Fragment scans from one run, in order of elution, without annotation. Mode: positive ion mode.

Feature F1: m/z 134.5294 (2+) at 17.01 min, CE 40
99.0059 | 100
100.0058 | 69
90.0007 | 53
101.5086 | 42
91.0007 | 28
102.5086 | 20
110.5138 | 18
119.9572 | 18
111.5137 | 15
137.9675 | 14
121.9570 | 14
108.0114 | 13
113.0165 | 10
120.9650 | 9

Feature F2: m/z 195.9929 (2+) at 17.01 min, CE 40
155.9743 | 100
125.9641 | 46
143.9746 | 45
102.9482 | 44
149.9616 | 38
68.9427 | 35
113.9635 | 35
126.9726 | 26
51.9402 | 25
85.9453 | 25
131.9747 | 25
211.4829 | 24
86.1942 | 21
79.7526 | 20

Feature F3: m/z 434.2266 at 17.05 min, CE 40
91.0573 | 100
77.0417 | 98
61.0108 | 58
93.0366 | 57
381.3536 | 52
166.1532 | 45

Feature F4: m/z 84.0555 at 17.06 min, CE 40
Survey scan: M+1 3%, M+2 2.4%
84.0557 | 100
56.0498 | 59

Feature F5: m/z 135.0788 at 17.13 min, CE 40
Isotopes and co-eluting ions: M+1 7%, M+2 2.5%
93.0448 | 100
94.0527 | 55
135.0792 | 24
84.0318 | 9
68.0369 | 6
53.0264 | 5
69.0211 | 5
95.0606 | 4
52.0186 | 4
83.0239 | 3
68.0496 | 2
66.0341 | 1
95.0553 | 1

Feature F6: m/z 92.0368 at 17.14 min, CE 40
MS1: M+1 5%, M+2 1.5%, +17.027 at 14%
52.0186 | 100
65.0263 | 8
92.0370 | 4
66.0340 | 4
66.0214 | 3

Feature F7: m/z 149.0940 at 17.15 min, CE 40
67.0293 | 100
68.0325 | 3

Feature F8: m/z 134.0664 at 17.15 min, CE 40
93.0448 | 100
94.0524 | 53
84.0318 | 12
92.0370 | 4
69.0210 | 4
68.0371 | 4
83.0239 | 4
132.0557 | 4
52.0185 | 3
66.0339 | 3
65.0262 | 2
67.0419 | 2
95.0602 | 2
111.0555 | 1

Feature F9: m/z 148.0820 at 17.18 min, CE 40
67.0293 | 100
105.0448 | 2

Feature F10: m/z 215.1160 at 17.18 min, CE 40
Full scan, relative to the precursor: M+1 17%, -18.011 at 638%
174.0904 | 100
173.0820 | 39
109.1496 | 34
160.0881 | 33

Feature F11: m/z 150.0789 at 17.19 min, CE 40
67.0292 | 100
68.0326 | 6

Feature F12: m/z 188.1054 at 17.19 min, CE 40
65.0259 | 100
147.0782 | 26
188.1040 | 26
147.0664 | 24

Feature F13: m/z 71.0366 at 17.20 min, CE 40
71.0366 | 100
55.0182 | 20
53.0026 | 5
60.3540 | 4
64.4486 | 4
53.5367 | 4
60.6403 | 4
66.1103 | 4

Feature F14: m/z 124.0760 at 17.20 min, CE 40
82.0525 | 100
83.0559 | 10
83.0602 | 2
112.9776 | 1
115.0873 | 1

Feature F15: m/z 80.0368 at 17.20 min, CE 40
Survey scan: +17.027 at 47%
54.0341 | 100
80.0367 | 6
52.0186 | 4
53.0264 | 3
53.9978 | 2

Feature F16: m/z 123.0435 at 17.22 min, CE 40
82.0525 | 100
83.0559 | 1

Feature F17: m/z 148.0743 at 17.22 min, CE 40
67.0291 | 100
105.0447 | 1

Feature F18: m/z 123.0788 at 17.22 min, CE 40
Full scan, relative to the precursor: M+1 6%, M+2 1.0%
82.0525 | 100
83.0556 | 2

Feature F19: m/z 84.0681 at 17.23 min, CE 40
69.0449 | 100
56.0498 | 12
57.0577 | 1
55.0545 | 1

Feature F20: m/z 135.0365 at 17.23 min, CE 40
93.0446 | 100
94.0526 | 76
84.0319 | 11
68.0371 | 7
83.0240 | 2
53.0262 | 1
69.0210 | 1

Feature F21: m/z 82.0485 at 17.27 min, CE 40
54.0341 | 100
55.0376 | 8
82.0482 | 3
53.9979 | 2
67.0294 | 1

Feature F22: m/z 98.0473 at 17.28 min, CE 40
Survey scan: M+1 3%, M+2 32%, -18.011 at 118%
56.0372 | 100
98.0472 | 12
69.0337 | 5
55.0546 | 3
57.0449 | 2
58.0290 | 2

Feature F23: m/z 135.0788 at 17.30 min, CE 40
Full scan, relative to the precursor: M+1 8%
93.0446 | 100
94.0526 | 56
135.0792 | 23
84.0319 | 13
68.0371 | 7
83.0240 | 4
95.0557 | 2
67.0416 | 2
53.0261 | 1

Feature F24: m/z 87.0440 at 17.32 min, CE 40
87.0433 | 100
73.3434 | 86
50.7361 | 85
71.2536 | 82
62.4644 | 82

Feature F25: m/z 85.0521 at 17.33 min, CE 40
69.0448 | 100
66.6395 | 5
53.4250 | 5
70.0483 | 5

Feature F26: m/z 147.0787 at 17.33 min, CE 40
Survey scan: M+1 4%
105.0448 | 100
147.0780 | 59
66.0216 | 11
65.0261 | 8
126.8743 | 8

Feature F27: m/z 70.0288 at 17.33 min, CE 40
70.0288 | 100
55.0182 | 1

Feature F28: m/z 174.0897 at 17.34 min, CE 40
133.0636 | 100
163.5019 | 81
85.5008 | 78
55.6399 | 77
79.8102 | 76
100.5163 | 74
75.2706 | 69

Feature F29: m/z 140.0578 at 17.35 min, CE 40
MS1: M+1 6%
140.0582 | 100
81.0210 | 100
69.9924 | 13
99.0321 | 8
54.0340 | 7

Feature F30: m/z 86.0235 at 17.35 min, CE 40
73.4402 | 100
65.2545 | 95
62.5629 | 92
72.6304 | 92
62.5897 | 88

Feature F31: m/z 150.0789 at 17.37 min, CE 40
67.0291 | 100
68.0327 | 7
68.0262 | 1

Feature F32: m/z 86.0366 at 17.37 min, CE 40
82.1307 | 100
58.6888 | 93

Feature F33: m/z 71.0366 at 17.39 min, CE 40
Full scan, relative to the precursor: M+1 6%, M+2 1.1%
71.0367 | 100
55.0183 | 17

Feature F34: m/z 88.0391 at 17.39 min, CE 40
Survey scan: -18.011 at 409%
88.0389 | 100
70.0655 | 87
66.3947 | 61

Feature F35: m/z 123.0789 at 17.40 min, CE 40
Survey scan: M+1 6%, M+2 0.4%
82.0525 | 100
83.0562 | 4

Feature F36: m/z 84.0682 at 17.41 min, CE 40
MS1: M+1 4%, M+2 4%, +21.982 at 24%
69.0449 | 100
84.0683 | 7
55.0545 | 3
57.0576 | 3
56.0497 | 3

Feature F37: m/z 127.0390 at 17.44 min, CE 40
57.0336 | 100
84.0556 | 90
81.0334 | 68
97.0766 | 68
67.0545 | 65
125.0707 | 58

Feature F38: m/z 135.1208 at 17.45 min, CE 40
93.0446 | 100
94.0526 | 66
84.0319 | 12
68.0371 | 8
83.0239 | 4
95.0605 | 2
95.0558 | 2
67.0416 | 2

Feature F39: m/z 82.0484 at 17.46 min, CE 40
54.0342 | 100
55.0376 | 11
53.9978 | 5
82.0481 | 4
55.0544 | 1

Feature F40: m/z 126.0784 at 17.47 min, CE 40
67.0418 | 100
84.0556 | 99
97.0761 | 99
69.9923 | 89
109.0757 | 69
83.0494 | 56
95.9750 | 46

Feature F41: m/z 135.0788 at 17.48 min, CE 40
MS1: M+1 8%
93.0446 | 100
94.0528 | 52
135.0792 | 20
84.0319 | 12
68.0371 | 9
83.0240 | 3
95.0557 | 2

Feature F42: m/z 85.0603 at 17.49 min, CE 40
69.0447 | 100
68.2771 | 8
77.0366 | 8
60.7569 | 7

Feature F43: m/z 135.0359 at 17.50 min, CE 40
93.0446 | 100
94.0528 | 57
84.0319 | 11
68.0371 | 6
83.0240 | 4
67.0416 | 2

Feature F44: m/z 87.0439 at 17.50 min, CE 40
87.0441 | 100
76.5029 | 75

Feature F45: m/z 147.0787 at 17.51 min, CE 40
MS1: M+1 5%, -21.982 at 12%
105.0446 | 100
147.0785 | 64
108.8826 | 13
50.0530 | 12

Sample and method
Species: Canis lupus familiaris
Instrument: Thermo Q Exactive Orbitrap
Material: serum
Sample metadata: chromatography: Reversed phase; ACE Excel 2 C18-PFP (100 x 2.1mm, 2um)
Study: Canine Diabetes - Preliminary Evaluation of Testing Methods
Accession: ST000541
